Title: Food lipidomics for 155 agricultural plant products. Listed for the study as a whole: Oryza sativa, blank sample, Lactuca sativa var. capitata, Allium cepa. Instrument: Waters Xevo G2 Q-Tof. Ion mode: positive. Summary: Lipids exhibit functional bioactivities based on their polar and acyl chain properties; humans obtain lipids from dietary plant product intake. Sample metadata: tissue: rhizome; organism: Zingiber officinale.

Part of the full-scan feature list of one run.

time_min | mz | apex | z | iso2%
2.99 | 449.348 | 8.8e2 | - | -
2.99 | 432.289 | 6.3e2 | - | -
2.99 | 796.548 | 4.7e2 | - | -
2.99 | 566.396 | 3.7e2 | - | -
2.99 | 414.301 | 1.6e3 | - | -
2.99 | 229.196 | 1.5e3 | - | -
2.99 | 305.245 | 1.1e3 | - | -
2.99 | 739.511 | 8.2e2 | - | -
2.99 | 587.439 | 6.5e2 | - | -
2.99 | 589.455 | 6.5e2 | - | -
2.99 | 269.222 | 5.9e2 | - | -
2.99 | 371.320 | 5.4e2 | - | -
2.99 | 503.387 | 4.0e2 | - | -
2.99 | 690.506 | 3.9e2 | - | -
2.99 | 511.358 | 3.4e2 | - | -
3.00 | 370.308 | 1.7e3 | - | -
3.00 | 663.444 | 1.3e3 | 1 | -
3.00 | 600.430 | 1.2e3 | - | -
3.00 | 614.439 | 8.3e2 | - | -
3.00 | 221.191 | 7.6e2 | - | -
3.00 | 351.256 | 6.2e2 | - | -
3.00 | 582.434 | 4.9e2 | - | -
3.00 | 673.499 | 3.6e2 | - | -
3.00 | 642.443 | 3.3e2 | - | -
3.00 | 658.496 | 1.7e3 | 1 | -
3.00 | 595.403 | 8.7e2 | 1 | -
3.00 | 618.445 | 7.7e2 | 1 | -
3.00 | 493.324 | 6.9e2 | - | -
3.00 | 621.455 | 6.7e2 | - | -
3.00 | 768.517 | 5.5e2 | - | -
3.00 | 335.248 | 4.3e2 | - | -
3.01 | 397.270 | 1.4e3 | - | -
3.01 | 655.453 | 8.8e2 | - | -
3.01 | 730.517 | 6.1e2 | - | -
3.01 | 119.087 | 5.3e2 | - | -
3.01 | 539.371 | 5.0e2 | - | -
3.01 | 159.117 | 4.5e2 | - | -
3.01 | 175.149 | 4.4e2 | - | -
3.01 | 155.144 | 4.1e2 | - | -
3.01 | 151.076 | 1.8e3 | - | -
3.01 | 535.381 | 1.3e3 | - | -
3.01 | 699.523 | 8.8e2 | - | -
3.01 | 448.335 | 5.6e2 | - | -
3.01 | 716.518 | 5.5e2 | - | -
3.01 | 304.227 | 4.9e2 | - | -
3.01 | 577.404 | 4.9e2 | - | -
3.01 | 657.510 | 4.1e2 | - | -
3.01 | 597.414 | 3.4e2 | - | -
3.02 | 188.958 | 6.6e2 | - | -
3.02 | 169.131 | 6.5e2 | - | -
3.02 | 191.177 | 5.7e2 | - | -
3.02 | 422.326 | 5.3e2 | - | -
3.02 | 664.433 | 4.6e2 | - | -
3.02 | 171.152 | 4.4e2 | - | -
3.02 | 774.558 | 3.7e2 | - | -
3.02 | 596.422 | 3.7e2 | - | -
3.02 | 535.376 | 1.7e3 | 1 | -
3.02 | 291.198 | 1.0e3 | - | -
3.02 | 153.126 | 8.4e2 | - | -
3.02 | 767.525 | 7.9e2 | - | -
3.02 | 661.444 | 7.4e2 | - | -
3.02 | 636.397 | 5.8e2 | - | -
3.02 | 647.433 | 5.4e2 | - | -
3.02 | 320.229 | 4.8e2 | - | -
3.02 | 758.543 | 4.5e2 | - | -
3.02 | 554.405 | 4.5e2 | - | -
3.02 | 521.356 | 4.5e2 | - | -
3.02 | 561.393 | 4.0e2 | - | -
3.02 | 675.471 | 3.8e2 | - | -
3.03 | 661.428 | 1.2e3 | 1 | -
3.03 | 287.236 | 1.0e3 | - | -
3.03 | 684.505 | 9.2e2 | - | -
3.03 | 588.457 | 7.7e2 | - | -
3.03 | 344.258 | 6.2e2 | - | -
3.03 | 284.206 | 5.4e2 | - | -
3.03 | 432.302 | 5.0e2 | - | -
3.03 | 662.469 | 4.8e2 | - | -
3.03 | 637.374 | 3.9e2 | - | -
3.03 | 356.292 | 1.6e3 | - | -
3.03 | 137.133 | 8.2e2 | - | -
3.03 | 649.441 | 6.9e2 | - | -
3.03 | 576.411 | 5.8e2 | - | -
3.03 | 376.257 | 4.9e2 | - | -
3.03 | 310.311 | 4.8e2 | - | -
3.04 | 663.463 | 9.9e2 | - | -
3.04 | 602.431 | 9.3e2 | - | -
3.04 | 623.454 | 7.0e2 | - | -
3.04 | 304.241 | 6.3e2 | - | -
3.04 | 678.465 | 5.3e2 | - | -
3.04 | 560.433 | 5.3e2 | - | -
3.04 | 357.311 | 4.7e2 | - | -
3.04 | 687.523 | 4.4e2 | - | -
3.04 | 664.485 | 3.3e2 | - | -
3.04 | 622.441 | 9.8e2 | - | -
3.04 | 558.405 | 7.1e2 | - | -
3.04 | 683.491 | 6.2e2 | - | -
3.04 | 777.538 | 4.5e2 | - | -
3.04 | 207.174 | 1.4e3 | - | -
3.04 | 556.397 | 1.1e3 | 1 | -
3.04 | 289.252 | 9.2e2 | - | -
